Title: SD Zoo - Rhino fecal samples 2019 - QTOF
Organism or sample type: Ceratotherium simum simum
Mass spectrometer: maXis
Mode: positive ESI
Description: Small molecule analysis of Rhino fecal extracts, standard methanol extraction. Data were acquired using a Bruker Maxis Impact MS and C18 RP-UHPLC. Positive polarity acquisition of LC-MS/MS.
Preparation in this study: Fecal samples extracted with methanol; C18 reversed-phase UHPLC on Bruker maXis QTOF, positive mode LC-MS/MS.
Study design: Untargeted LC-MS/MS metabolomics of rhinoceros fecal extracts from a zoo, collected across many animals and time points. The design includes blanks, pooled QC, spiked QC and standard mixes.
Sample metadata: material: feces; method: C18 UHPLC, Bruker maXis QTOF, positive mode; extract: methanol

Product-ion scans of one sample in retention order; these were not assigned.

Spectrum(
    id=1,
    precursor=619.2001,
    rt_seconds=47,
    ions=[(269.937,54),(287.947,44),(289.942,68),(291.937,42),(331.953,111),(351.961,105),(353.957,58),(393.970,199),(413.977,134),(415.974,130),(455.989,165),(457.979,62),(475.994,203),(477.990,416),(540.006,1000),(541.008,72),(558.017,307),(619.193,69)]
)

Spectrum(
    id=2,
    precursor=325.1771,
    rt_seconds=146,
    ions=[(82.066,45),(92.056,46),(101.059,51),(107.063,95),(108.044,47),(123.043,49),(129.063,50),(137.065,49),(146.091,59),(147.091,42),(148.110,46),(189.103,173),(207.111,1000),(208.112,103),(214.051,47),(225.123,165),(323.143,52),(325.175,788)]
)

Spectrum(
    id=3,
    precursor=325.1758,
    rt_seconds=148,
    ions=[(84.080,23),(86.097,82),(101.059,64),(107.062,84),(108.042,34),(116.071,32),(124.074,27),(137.059,29),(145.067,23),(161.109,41),(185.163,29),(189.103,218),(190.104,22),(207.113,1000),(208.116,100),(225.127,65),(235.102,22),(325.175,589)]
)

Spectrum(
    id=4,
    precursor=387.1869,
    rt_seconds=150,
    ions=[(69.035,60),(84.081,94),(101.058,64),(132.067,69),(144.101,53),(165.024,50),(175.077,53),(193.099,52),(218.111,63),(259.131,84),(260.135,61),(279.143,94),(297.156,568),(298.158,151),(369.172,56),(387.188,1000)]
)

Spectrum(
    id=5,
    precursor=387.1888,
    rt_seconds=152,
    ions=[(120.078,47),(123.044,42),(132.061,35),(149.058,49),(188.078,38),(212.132,50),(238.111,41),(258.089,33),(259.130,78),(297.155,515),(298.158,108),(299.047,35),(339.172,40),(367.148,51),(369.175,74),(387.188,1000)]
)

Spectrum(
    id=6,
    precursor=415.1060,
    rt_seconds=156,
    ions=[(123.044,432),(124.048,62),(125.058,44),(129.066,28),(137.059,81),(149.060,212),(151.074,31),(160.051,68),(161.058,66),(163.076,214),(164.079,35),(175.075,1000),(176.078,124),(177.086,36),(189.089,88),(193.085,74),(239.106,26),(299.128,145)]
)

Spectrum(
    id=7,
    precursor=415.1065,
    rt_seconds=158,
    ions=[(123.044,480),(124.047,43),(125.059,53),(137.057,205),(147.080,48),(149.059,356),(150.062,44),(160.050,65),(161.061,77),(163.073,201),(164.077,44),(175.075,1000),(176.083,73),(189.090,107),(193.084,100),(299.126,155),(300.134,58),(301.102,43)]
)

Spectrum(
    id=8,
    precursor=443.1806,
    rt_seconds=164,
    ions=[(147.114,66),(161.058,72),(189.055,146),(202.107,87),(223.078,75),(227.080,80),(245.092,59),(246.131,56),(247.062,77),(251.066,121),(265.088,146),(278.061,100),(279.064,111),(293.081,79),(301.055,58),(309.073,56),(311.091,1000),(312.093,181)]
)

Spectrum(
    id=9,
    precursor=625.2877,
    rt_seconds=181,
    ions=[(140.071,31),(148.076,40),(182.081,36),(287.139,67),(393.969,37),(413.978,24),(455.988,27),(475.992,36),(477.988,64),(540.008,150),(541.010,22),(558.018,45),(622.028,1000),(623.033,265)]
)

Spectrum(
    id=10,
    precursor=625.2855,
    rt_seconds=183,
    ions=[(331.952,21),(393.971,29),(455.987,27),(475.992,27),(477.989,57),(540.007,128),(541.010,26),(558.019,52),(622.029,1000),(623.033,252)]
)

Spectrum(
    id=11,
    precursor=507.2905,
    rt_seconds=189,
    ions=[(102.092,58),(137.059,60),(149.058,40),(223.062,44),(263.100,33),(264.126,30),(265.105,480),(265.141,1000),(266.103,57),(266.145,206),(267.120,329),(267.153,79),(269.134,49),(275.085,30),(277.110,38),(283.113,32),(288.164,28),(327.111,41)]
)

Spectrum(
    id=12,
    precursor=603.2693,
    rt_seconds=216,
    ions=[(227.060,240),(228.061,31),(245.070,415),(246.073,51),(263.080,647),(264.083,56),(281.089,44),(415.163,1000),(416.167,240),(417.171,49),(433.175,38)]
)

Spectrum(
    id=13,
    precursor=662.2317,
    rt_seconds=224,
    ions=[(249.091,46),(253.087,24),(267.102,206),(268.105,33),(277.086,65),(285.113,24),(295.097,1000),(296.100,207),(297.103,30),(313.107,208),(314.111,33)]
)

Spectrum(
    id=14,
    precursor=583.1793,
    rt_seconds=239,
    ions=[(125.058,125),(137.060,205),(149.060,615),(150.064,172),(153.054,1000),(154.057,103),(177.053,483),(195.065,555),(201.054,68),(271.098,128),(273.114,72),(325.112,76),(353.099,83),(367.212,68),(369.095,65),(383.174,69),(421.164,75),(447.145,104)]
)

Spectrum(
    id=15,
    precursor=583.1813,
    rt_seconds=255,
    ions=[(137.060,807),(149.060,258),(161.061,214),(203.071,368),(235.058,166),(265.084,242),(271.096,177),(297.111,245),(301.107,539),(313.107,463),(325.108,567),(327.118,210),(329.105,177),(331.118,256),(485.160,166),(503.168,1000),(504.173,193),(531.166,201)]
)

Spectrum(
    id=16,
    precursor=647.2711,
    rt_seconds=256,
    ions=[(138.090,53),(146.059,84),(166.085,134),(190.050,61),(245.131,126),(246.130,45),(285.124,50),(287.138,1000),(288.140,172),(299.136,160),(303.135,73),(305.097,41),(305.149,889),(306.153,168),(307.155,57),(325.114,42),(351.217,44),(585.273,42)]
)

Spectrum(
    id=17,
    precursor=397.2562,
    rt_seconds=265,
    ions=[(95.087,119),(107.049,64),(121.026,65),(123.042,61),(123.081,62),(139.037,53),(145.098,81),(178.126,56),(188.106,51),(198.115,56),(209.077,73),(237.109,78),(283.106,62),(291.120,59),(294.190,54),(377.221,50),(395.233,104),(397.255,1000)]
)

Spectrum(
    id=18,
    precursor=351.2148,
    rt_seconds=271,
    ions=[(111.074,36),(123.082,62),(135.078,34),(135.116,53),(171.120,45),(195.073,34),(202.112,38),(221.116,47),(235.088,34),(237.108,43),(293.140,44),(333.208,35),(335.228,48),(349.199,218),(351.213,1000)]
)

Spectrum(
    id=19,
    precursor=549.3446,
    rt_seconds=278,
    ions=[(137.058,21),(227.156,26),(285.159,28),(299.176,435),(300.184,1000),(301.189,244),(302.186,33),(351.213,22),(424.258,131),(425.268,236),(426.274,55),(547.307,23),(547.370,42),(549.347,355)]
)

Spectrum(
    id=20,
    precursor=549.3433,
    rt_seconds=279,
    ions=[(123.042,25),(137.060,21),(166.058,21),(181.086,23),(223.092,24),(285.161,23),(299.176,428),(300.184,1000),(301.185,146),(302.194,32),(424.258,93),(425.268,212),(426.273,71),(547.280,35),(547.318,28),(547.364,51),(549.346,325)]
)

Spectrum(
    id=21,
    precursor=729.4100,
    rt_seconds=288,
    ions=[(269.106,101),(287.117,170),(288.120,25),(305.127,472),(306.131,69),(323.138,42),(499.258,1000),(500.262,280),(501.263,56),(517.268,44)]
)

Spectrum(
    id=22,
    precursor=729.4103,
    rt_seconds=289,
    ions=[(123.042,34),(137.059,24),(269.107,88),(287.114,161),(288.126,21),(305.127,461),(306.136,36),(307.129,28),(323.138,54),(351.208,22),(385.185,22),(481.242,26),(497.228,27),(499.258,1000),(500.262,243),(501.260,55)]
)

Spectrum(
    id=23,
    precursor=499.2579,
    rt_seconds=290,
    ions=[(124.046,30),(193.084,29),(209.082,38),(213.082,36),(231.091,47),(251.094,81),(267.119,29),(269.107,381),(270.112,49),(271.115,39),(287.117,561),(288.121,122),(305.128,1000),(306.133,160),(323.138,79),(331.083,58),(497.300,33),(499.260,159)]
)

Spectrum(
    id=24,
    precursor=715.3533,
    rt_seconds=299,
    ions=[(123.043,47),(223.094,55),(265.094,40),(299.138,38),(331.081,50),(383.274,59),(455.153,38),(553.289,56),(713.384,39),(715.350,1000)]
)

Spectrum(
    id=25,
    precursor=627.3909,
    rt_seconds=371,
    ions=[(123.040,39),(181.081,35),(197.079,56),(315.163,298),(316.163,58),(329.157,48),(333.175,1000),(334.177,152),(335.185,42),(335.218,35),(337.161,34),(339.195,45),(351.185,652),(352.190,85),(542.009,49),(624.035,325),(625.035,49),(625.387,40)]
)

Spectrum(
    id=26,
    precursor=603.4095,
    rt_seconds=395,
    ions=[(123.042,24),(223.100,32),(267.123,22),(311.139,27),(311.173,23),(353.195,23),(429.107,23),(561.361,25),(601.371,32),(603.409,1000)]
)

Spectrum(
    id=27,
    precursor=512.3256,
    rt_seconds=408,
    ions=[(89.061,24),(95.084,17),(102.068,19),(123.042,56),(133.088,60),(163.071,33),(165.087,21),(177.107,27),(251.094,17),(255.230,21),(295.150,22),(312.290,119),(313.290,23),(337.274,24),(338.279,58),(509.817,18),(510.322,24),(512.324,1000)]
)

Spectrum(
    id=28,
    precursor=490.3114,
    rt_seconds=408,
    ions=[(124.082,29),(133.084,67),(147.077,26),(163.109,33),(177.109,34),(215.181,31),(223.099,32),(229.193,48),(253.116,33),(337.204,50),(383.330,26),(403.212,41),(419.175,39),(437.181,28),(481.267,31),(487.303,44),(488.337,27),(490.311,1000)]
)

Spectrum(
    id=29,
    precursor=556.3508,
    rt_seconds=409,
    ions=[(73.027,18),(89.061,29),(131.087,18),(133.084,52),(177.115,18),(193.086,39),(195.098,26),(237.108,36),(237.154,18),(295.149,19),(353.198,20),(383.202,20),(523.276,36),(553.274,62),(553.333,21),(553.371,28),(554.288,34),(556.350,1000)]
)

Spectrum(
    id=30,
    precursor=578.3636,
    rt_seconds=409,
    ions=[(123.044,42),(137.052,30),(177.111,35),(271.110,27),(295.148,38),(301.146,46),(343.229,25),(353.201,32),(575.359,38),(578.365,1000)]
)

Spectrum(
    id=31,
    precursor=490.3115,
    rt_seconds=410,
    ions=[(89.059,22),(123.039,21),(124.080,26),(133.083,45),(155.009,21),(177.110,35),(189.045,23),(225.133,24),(325.160,22),(403.208,31),(404.712,21),(487.303,28),(487.802,26),(488.293,38),(490.310,1000)]
)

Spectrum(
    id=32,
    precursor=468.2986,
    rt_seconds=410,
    ions=[(89.059,75),(123.042,33),(123.080,31),(133.085,45),(162.135,41),(163.074,40),(166.093,30),(198.962,68),(223.090,35),(237.109,46),(295.118,30),(295.151,34),(335.191,39),(381.196,32),(465.227,33),(465.289,79),(468.300,1000)]
)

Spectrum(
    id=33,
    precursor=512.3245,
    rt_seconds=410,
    ions=[(109.064,15),(123.042,21),(123.116,30),(133.087,46),(171.034,17),(177.112,43),(209.078,29),(237.111,25),(255.234,42),(312.296,20),(313.292,19),(331.176,16),(509.324,23),(510.325,20),(512.325,1000)]
)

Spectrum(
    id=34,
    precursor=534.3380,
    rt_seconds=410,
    ions=[(89.059,61),(123.041,31),(131.086,34),(133.087,30),(137.057,32),(197.078,27),(277.105,25),(450.239,26),(531.338,39),(534.336,1000)]
)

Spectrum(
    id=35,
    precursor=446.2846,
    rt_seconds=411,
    ions=[(123.040,43),(123.116,67),(133.086,66),(149.022,77),(387.198,42),(446.284,1000)]
)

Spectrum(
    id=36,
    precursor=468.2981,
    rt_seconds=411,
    ions=[(89.060,60),(123.039,58),(133.098,39),(144.078,46),(149.098,71),(181.080,37),(209.085,42),(251.093,53),(267.121,49),(277.102,49),(295.153,37),(411.221,56),(465.287,50),(465.791,47),(468.299,1000)]
)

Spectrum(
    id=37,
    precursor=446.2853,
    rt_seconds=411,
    ions=[(133.085,127),(149.024,65),(174.069,47),(220.974,51),(443.302,100),(443.341,51),(444.308,41),(446.284,1000)]
)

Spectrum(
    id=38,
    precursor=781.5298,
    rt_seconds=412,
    ions=[(115.078,14),(195.099,14),(779.391,12),(779.495,11),(781.528,1000)]
)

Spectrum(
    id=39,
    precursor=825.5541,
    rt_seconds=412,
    ions=[(133.089,17),(249.109,19),(825.555,1000)]
)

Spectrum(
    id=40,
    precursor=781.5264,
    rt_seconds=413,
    ions=[(178.114,16),(191.067,22),(197.076,17),(209.079,20),(779.455,20),(779.500,18),(781.528,1000)]
)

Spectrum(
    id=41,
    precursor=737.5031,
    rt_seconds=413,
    ions=[(137.059,17),(419.187,18),(622.039,19),(737.503,1000)]
)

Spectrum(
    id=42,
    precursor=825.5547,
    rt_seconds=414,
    ions=[(216.926,32),(425.210,37),(823.445,32),(825.555,1000)]
)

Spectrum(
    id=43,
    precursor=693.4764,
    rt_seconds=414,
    ions=[(153.054,30),(181.082,28),(295.113,27),(691.448,26),(693.477,1000)]
)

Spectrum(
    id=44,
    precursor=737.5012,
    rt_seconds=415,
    ions=[(123.040,52),(137.058,50),(349.162,63),(443.208,46),(735.463,52),(737.503,1000)]
)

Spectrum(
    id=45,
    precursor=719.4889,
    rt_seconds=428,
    ions=[(89.060,25),(237.110,34),(345.237,26),(397.183,26),(415.207,44),(423.180,24),(716.449,29),(717.452,528),(717.955,307),(719.492,1000)]
)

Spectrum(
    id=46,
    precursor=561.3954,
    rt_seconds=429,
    ions=[(123.043,24),(133.086,27),(155.102,28),(223.093,33),(559.275,22),(559.348,63),(559.672,48),(561.398,1000)]
)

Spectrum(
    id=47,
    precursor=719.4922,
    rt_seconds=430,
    ions=[(133.086,19),(137.053,20),(175.038,19),(181.083,24),(209.080,23),(483.220,19),(717.449,421),(717.953,335),(719.490,1000)]
)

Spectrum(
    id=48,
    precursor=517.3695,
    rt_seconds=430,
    ions=[(83.088,29),(89.058,31),(123.041,41),(137.058,52),(181.084,28),(213.111,28),(237.106,42),(253.135,31),(333.200,31),(515.318,58),(517.371,1000)]
)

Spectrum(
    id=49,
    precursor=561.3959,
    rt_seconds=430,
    ions=[(89.059,41),(181.084,52),(223.093,82),(452.039,41),(519.338,47),(559.287,40),(559.346,120),(559.676,45),(561.396,1000)]
)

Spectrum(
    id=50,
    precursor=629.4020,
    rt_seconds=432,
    ions=[(89.056,37),(123.041,27),(133.086,61),(177.111,29),(178.119,28),(181.088,28),(195.102,39),(237.109,36),(317.199,26),(333.199,28),(626.292,27),(627.422,91),(629.400,1000)]
)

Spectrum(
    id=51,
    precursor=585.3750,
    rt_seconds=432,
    ions=[(89.057,30),(123.041,64),(124.083,30),(133.086,48),(175.146,42),(193.087,31),(235.129,32),(277.215,44),(303.235,33),(324.138,29),(582.871,29),(583.270,30),(583.371,36),(585.370,1000)]
)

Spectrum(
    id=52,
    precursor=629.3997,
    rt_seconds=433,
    ions=[(123.042,35),(133.084,35),(137.055,40),(153.093,34),(181.087,34),(195.099,48),(237.111,45),(325.161,36),(327.093,37),(385.182,45),(563.863,38),(626.408,43),(627.419,82),(629.397,1000)]
)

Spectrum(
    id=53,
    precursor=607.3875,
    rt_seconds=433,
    ions=[(123.041,35),(123.082,30),(193.082,27),(209.078,39),(235.130,30),(277.112,26),(297.106,36),(319.186,30),(321.246,25),(486.303,29),(605.427,212),(607.386,1000)]
)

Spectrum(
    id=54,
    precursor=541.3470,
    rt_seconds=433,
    ions=[(89.062,45),(133.086,46),(181.085,37),(193.082,41),(197.084,41),(237.108,51),(263.122,38),(267.118,33),(281.140,37),(297.135,31),(333.183,32),(539.323,52),(541.345,1000)]
)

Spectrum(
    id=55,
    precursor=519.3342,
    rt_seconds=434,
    ions=[(223.095,41),(237.112,60),(517.239,42),(517.373,483),(519.334,1000)]
)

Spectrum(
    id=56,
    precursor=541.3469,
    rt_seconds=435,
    ions=[(73.029,35),(123.042,85),(177.112,54),(179.066,37),(197.079,62),(198.974,41),(209.077,81),(236.134,32),(237.108,40),(268.135,31),(343.225,35),(541.343,1000)]
)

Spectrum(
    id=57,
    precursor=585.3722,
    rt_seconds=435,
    ions=[(89.058,48),(133.087,51),(195.106,53),(197.075,43),(275.169,43),(279.158,58),(339.138,50),(343.181,47),(583.382,63),(585.370,1000)]
)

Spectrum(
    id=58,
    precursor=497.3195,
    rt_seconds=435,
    ions=[(98.986,76),(121.059,35),(153.053,35),(155.012,362),(179.065,37),(193.084,80),(211.092,47),(221.081,35),(253.105,36),(269.141,45),(293.135,41),(309.207,50),(495.219,41),(495.268,36),(495.307,39),(495.346,50),(497.321,1000)]
)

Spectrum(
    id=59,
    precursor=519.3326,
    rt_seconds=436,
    ions=[(89.059,52),(123.037,54),(190.046,52),(191.028,51),(195.002,56),(221.136,49),(239.091,48),(344.220,53),(425.248,109),(480.962,48),(517.283,107),(517.370,348),(519.329,1000)]
)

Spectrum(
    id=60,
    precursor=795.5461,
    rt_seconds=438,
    ions=[(123.041,23),(237.111,22),(795.545,1000)]
)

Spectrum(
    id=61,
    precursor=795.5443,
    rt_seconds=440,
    ions=[(123.043,42),(137.059,42),(795.546,1000)]
)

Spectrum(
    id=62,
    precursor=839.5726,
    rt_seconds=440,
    ions=[(195.112,42),(237.110,50),(528.269,39),(839.575,1000)]
)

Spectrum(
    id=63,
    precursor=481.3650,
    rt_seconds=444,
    ions=[(123.041,89),(179.069,55),(181.088,41),(193.082,42),(235.135,41),(237.109,126),(251.124,48),(295.153,41),(479.289,58),(481.368,1000)]
)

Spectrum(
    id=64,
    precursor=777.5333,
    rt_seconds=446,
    ions=[(381.191,24),(777.534,1000)]
)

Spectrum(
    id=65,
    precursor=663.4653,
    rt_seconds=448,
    ions=[(195.102,26),(661.433,22),(663.467,1000)]
)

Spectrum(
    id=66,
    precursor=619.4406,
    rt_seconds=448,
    ions=[(247.935,62),(289.945,48),(291.938,44),(331.952,95),(351.960,62),(353.954,68),(393.972,140),(413.976,101),(415.970,83),(455.988,168),(457.986,68),(475.993,118),(477.992,338),(478.992,49),(540.007,883),(541.010,91),(558.018,280),(619.442,1000)]
)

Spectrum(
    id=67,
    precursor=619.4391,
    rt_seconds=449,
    ions=[(269.935,81),(289.945,73),(331.952,108),(333.948,58),(351.962,103),(353.958,61),(373.963,46),(393.975,195),(413.977,89),(415.971,93),(455.989,210),(457.988,52),(475.995,217),(477.991,352),(540.006,1000),(541.006,87),(558.018,272),(619.440,990)]
)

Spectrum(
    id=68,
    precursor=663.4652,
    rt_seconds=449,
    ions=[(197.077,45),(237.144,42),(297.129,34),(661.451,42),(663.466,1000)]
)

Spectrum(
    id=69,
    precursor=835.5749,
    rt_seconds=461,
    ions=[(123.039,24),(409.213,45),(491.205,24),(835.576,1000)]
)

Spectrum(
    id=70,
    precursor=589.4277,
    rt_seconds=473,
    ions=[(95.091,45),(123.038,64),(193.083,42),(237.110,50),(238.115,41),(255.125,42),(267.115,43),(269.138,56),(587.386,50),(589.428,1000)]
)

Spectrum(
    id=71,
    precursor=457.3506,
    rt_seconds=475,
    ions=[(80.947,48),(121.061,49),(123.042,42),(137.057,57),(179.067,48),(193.086,44),(195.100,64),(197.079,42),(209.075,49),(237.112,52),(249.105,40),(297.132,39),(457.352,1000)]
)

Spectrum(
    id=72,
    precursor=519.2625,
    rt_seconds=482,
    ions=[(139.075,39),(197.082,28),(209.077,24),(251.044,36),(307.110,68),(308.112,29),(335.189,29),(349.160,28),(363.172,47),(517.297,24),(519.262,1000)]
)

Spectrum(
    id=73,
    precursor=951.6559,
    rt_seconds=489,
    ions=[(123.041,48),(157.124,52),(951.662,1000)]
)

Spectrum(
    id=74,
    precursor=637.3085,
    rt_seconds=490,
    ions=[(137.055,55),(147.118,79),(195.104,47),(197.082,48),(237.108,61),(239.046,53),(337.023,277),(351.175,56),(393.089,413),(394.092,101),(407.200,46),(469.114,86),(525.177,337),(526.181,94),(581.240,1000),(582.247,432),(583.252,57),(637.313,315)]
)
